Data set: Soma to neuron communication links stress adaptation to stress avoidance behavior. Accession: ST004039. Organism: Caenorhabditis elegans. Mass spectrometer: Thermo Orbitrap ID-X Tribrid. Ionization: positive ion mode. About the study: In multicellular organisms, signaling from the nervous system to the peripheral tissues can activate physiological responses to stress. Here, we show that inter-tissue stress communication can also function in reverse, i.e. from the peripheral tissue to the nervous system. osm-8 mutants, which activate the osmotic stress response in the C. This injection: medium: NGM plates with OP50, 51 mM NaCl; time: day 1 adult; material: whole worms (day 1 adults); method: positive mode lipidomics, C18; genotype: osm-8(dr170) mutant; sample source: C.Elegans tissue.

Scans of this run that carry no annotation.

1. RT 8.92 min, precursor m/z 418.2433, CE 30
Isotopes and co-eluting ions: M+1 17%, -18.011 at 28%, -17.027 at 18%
88.1121 / 100, 62.7082 / 38, 67.8860 / 36, 77.1445 / 35

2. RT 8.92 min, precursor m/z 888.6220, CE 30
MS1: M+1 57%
184.0729 / 100, 221.0320 / 12, 200.9493 / 11, 117.0230 / 10, 344.1606 / 10

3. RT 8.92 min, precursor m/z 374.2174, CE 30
88.1120 / 100, 136.0202 / 46, 60.0808 / 46, 202.8464 / 43

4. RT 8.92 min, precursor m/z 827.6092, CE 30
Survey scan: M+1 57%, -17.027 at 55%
184.0734 / 100, 645.4844 / 36, 146.9817 / 32, 256.0242 / 11, 387.6822 / 10, 271.0269 / 10

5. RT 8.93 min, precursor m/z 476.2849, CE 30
88.1121 / 100, 59.0604 / 89, 197.8665 / 55, 172.9656 / 55, 60.0602 / 51

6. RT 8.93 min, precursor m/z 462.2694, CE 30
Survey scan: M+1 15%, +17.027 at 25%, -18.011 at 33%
88.1117 / 100, 59.0604 / 61, 97.0651 / 50, 101.0594 / 50, 102.8913 / 47, 342.1205 / 46, 178.2020 / 44

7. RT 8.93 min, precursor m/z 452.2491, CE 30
89.0594 / 100, 71.0781 / 72, 363.7737 / 69, 343.6598 / 64

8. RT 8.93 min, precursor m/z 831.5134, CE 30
184.0732 / 100, 185.0765 / 11, 124.9994 / 2

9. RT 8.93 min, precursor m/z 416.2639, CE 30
88.1118 / 100, 341.1777 / 43, 59.0603 / 32, 348.1939 / 30, 373.0879 / 29, 279.9607 / 28

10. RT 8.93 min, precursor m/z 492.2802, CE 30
102.1279 / 100, 363.1771 / 52, 73.9229 / 52, 331.4054 / 47, 178.2084 / 44

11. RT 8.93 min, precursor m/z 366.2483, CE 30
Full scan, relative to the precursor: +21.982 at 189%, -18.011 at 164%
72.1975 / 100, 343.5499 / 90

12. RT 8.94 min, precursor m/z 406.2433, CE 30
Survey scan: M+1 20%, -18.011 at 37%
88.1116 / 100, 317.2732 / 62, 52.9641 / 60, 54.9589 / 59

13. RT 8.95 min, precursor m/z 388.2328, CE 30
88.1118 / 100, 52.3783 / 27, 273.8544 / 21, 109.0652 / 21, 148.2492 / 20, 65.3521 / 19, 147.4780 / 19

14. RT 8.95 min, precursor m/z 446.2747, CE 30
88.1119 / 100, 102.1272 / 33, 67.9874 / 27, 69.8878 / 26

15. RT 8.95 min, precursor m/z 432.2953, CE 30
88.1122 / 100, 59.0601 / 41, 300.8945 / 37, 113.9799 / 35, 244.1441 / 32, 317.9170 / 29, 276.2805 / 28, 84.9825 / 27, 218.7445 / 27

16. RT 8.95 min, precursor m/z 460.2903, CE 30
159.0649 / 100, 383.3187 / 77, 88.1118 / 74, 102.1274 / 73, 119.0854 / 61, 59.0602 / 42, 67.9189 / 40, 98.0536 / 35, 111.9773 / 31, 176.0943 / 30

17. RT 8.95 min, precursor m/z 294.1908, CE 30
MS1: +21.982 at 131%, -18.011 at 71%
142.9500 / 100, 103.1629 / 97, 62.7762 / 93, 81.2802 / 86

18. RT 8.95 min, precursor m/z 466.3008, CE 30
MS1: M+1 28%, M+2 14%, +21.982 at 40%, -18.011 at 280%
146.7020 / 100, 186.9802 / 97, 96.1450 / 97, 117.6689 / 96, 125.6583 / 88, 191.5119 / 83, 271.7083 / 83, 117.6553 / 81

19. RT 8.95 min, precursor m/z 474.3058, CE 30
88.1121 / 100, 115.0661 / 42, 53.9826 / 36, 435.4013 / 33

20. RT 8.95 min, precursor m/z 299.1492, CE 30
73.7021 / 100, 235.4662 / 95, 274.4381 / 78, 141.6684 / 74

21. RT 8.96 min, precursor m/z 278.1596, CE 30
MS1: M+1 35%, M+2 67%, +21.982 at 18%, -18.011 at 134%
149.0232 / 100, 115.0754 / 39, 166.1750 / 16

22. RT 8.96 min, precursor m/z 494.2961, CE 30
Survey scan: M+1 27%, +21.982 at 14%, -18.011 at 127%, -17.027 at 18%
59.0604 / 100, 202.8540 / 89, 65.0306 / 80

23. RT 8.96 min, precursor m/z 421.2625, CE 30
59.0604 / 100, 116.3482 / 29, 83.6940 / 27, 59.5246 / 27, 144.4491 / 26, 299.0414 / 23

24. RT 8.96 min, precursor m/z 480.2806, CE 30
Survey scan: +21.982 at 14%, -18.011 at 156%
88.1116 / 100, 165.1509 / 56, 315.5350 / 52, 54.0647 / 43, 69.1304 / 40, 98.7425 / 40

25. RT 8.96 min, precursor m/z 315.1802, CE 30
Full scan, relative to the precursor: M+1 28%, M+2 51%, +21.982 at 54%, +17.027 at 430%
114.0308 / 100, 190.9660 / 90, 204.7780 / 89, 51.0502 / 80

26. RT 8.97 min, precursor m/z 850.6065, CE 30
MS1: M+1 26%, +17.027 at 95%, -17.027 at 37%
184.0732 / 100, 237.2395 / 12, 91.0136 / 10, 93.5863 / 10

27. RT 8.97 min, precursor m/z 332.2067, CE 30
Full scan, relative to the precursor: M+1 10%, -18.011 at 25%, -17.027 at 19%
169.0867 / 100, 88.1122 / 71, 133.9808 / 63, 317.3944 / 57

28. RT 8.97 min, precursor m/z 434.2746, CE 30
88.1119 / 100, 59.0605 / 50, 99.0446 / 47, 74.0966 / 43, 97.0645 / 37, 195.8808 / 36, 353.7280 / 35

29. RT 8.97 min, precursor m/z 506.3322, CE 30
88.1120 / 100, 97.0456 / 40, 97.0646 / 36, 402.1319 / 35, 81.0748 / 32, 292.7910 / 32

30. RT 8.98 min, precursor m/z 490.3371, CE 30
88.1120 / 100, 59.0602 / 55, 330.0619 / 32, 118.9729 / 28, 69.0229 / 28
